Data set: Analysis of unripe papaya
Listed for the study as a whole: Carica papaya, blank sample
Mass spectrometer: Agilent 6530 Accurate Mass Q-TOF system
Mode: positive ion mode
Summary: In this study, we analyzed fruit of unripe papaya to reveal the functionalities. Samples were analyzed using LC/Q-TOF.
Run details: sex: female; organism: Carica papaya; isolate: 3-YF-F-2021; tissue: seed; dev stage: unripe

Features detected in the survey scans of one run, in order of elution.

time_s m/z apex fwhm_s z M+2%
1801 437.369 1.4e3 6 1 -
1801 219.182 1.2e3 2 - -
1802 228.193 1.5e3 4 - -
1803 286.236 1.4e3 6 - -
1804 286.231 1.7e3 4 - -
1805 449.823 1.1e3 3 - -
1805 355.222 1.6e3 5 - -
1805 425.208 1.2e3 4 - -
1806 199.166 1.2e3 22 - -
1806 338.219 1.3e3 2 - -
1806 172.098 1.3e3 4 - -
1806 425.203 1.5e3 4 - -
1807 419.300 2.1e3 7 - -
1808 240.128 1.2e3 7 - -
1808 427.813 1.3e3 12 - -
1809 193.141 1.3e3 3 - -
1810 229.141 3.1e3 6 - -
1812 661.486 3.4e3 6 - -
1812 386.192 1.5e3 5 - -
1813 59.052 1.3e3 31 - -
1815 168.048 1.9e3 48 - -
1815 107.070 1.3e3 35 - -
1816 471.335 1.2e3 3 2 -
1818 534.357 1.6e3 5 - -
1819 240.130 1.1e3 10 - -
1819 270.169 1.3e3 11 - -
1820 304.293 1.5e3 2 - -
1822 270.170 1.3e3 3 - -
1824 427.311 1.6e3 7 - -
1824 114.092 1.3e3 2 - -
1824 228.194 1.8e3 28 - -
1825 405.296 1.6e3 5 - -
1826 471.335 1.1e3 8 - -
1826 107.068 1.2e3 2 - -
1827 172.098 1.4e3 5 - -
1827 270.168 1.3e3 3 - -
1829 227.212 1.3e3 6 - -
1830 304.300 1.2e3 4 - -
1830 427.317 1.2e3 3 - -
1831 405.302 1.4e3 7 - -
1831 59.053 1.2e3 9 - -
1831 228.198 1.5e3 4 - -
1831 270.170 1.1e3 3 - -
1832 207.169 1.7e3 6 - -
1833 270.168 1.4e3 3 - -
1833 660.483 1.1e3 10 - -
1833 572.431 2.1e3 8 - -
1833 125.986 1.2e3 3 - -
1834 304.301 1.3e3 4 - -
1835 316.280 1.9e3 5 - -
1836 449.325 1.6e3 17 - -
1836 203.139 1.1e3 4 - -
1836 463.339 1.4e3 6 - -
1837 405.296 1.2e3 5 - -
1838 485.380 3.4e3 8 - -
1839 427.310 1.4e3 12 - -
1840 441.341 1.5e3 2 - -
1840 405.296 1.4e3 6 - -
1840 59.052 1.2e3 7 - -
1840 419.311 1.7e3 12 - -
1841 366.334 1.4e3 5 - -
1842 366.330 1.5e3 2 - -
1842 151.034 2.6e3 41 - -
1844 485.374 1.3e3 2 - -
1845 337.215 1.5e3 6 - -
1845 258.240 1.4e3 7 - -
1845 405.292 1.3e3 3 - -
1845 117.091 1.3e3 27 - -
1845 207.171 1.5e3 6 - -
1846 168.048 1.3e3 22 - -
1846 427.309 1.4e3 9 - -
1847 270.167 1.4e3 13 - -
1849 59.054 1.4e3 9 - -
1850 130.157 1.2e3 23 - -
1850 59.056 1.4e3 3 - -
1850 379.302 1.5e3 7 - -
1851 279.228 2.6e3 6 1 -
1851 358.116 1.9e3 7 - -
1851 405.297 1.4e3 22 - -
1852 172.096 1.6e3 31 - -
1854 59.054 1.2e3 16 - -
1855 270.168 1.4e3 4 - -
1855 228.194 1.9e3 24 - -
1855 240.131 1.2e3 15 - -
1855 427.316 1.2e3 4 - -
1855 499.310 1.4e3 4 - -
1856 428.368 1.2e3 5 - -
1857 228.195 1.7e3 5 - -
1857 258.239 1.2e3 7 - -
1857 441.331 1.1e3 1 - -
1858 372.344 2.8e3 6 1 -
1859 452.318 1.6e3 14 - -
1859 270.169 1.3e3 4 - -
1860 449.326 1.2e3 17 - -
1860 484.379 1.4e3 20 - -
1861 261.203 1.4e3 5 - -
1862 264.250 2.5e3 6 - -
1862 107.070 1.7e3 11 - -
1863 228.196 1.5e3 1 - -
1863 270.172 1.4e3 4 - -
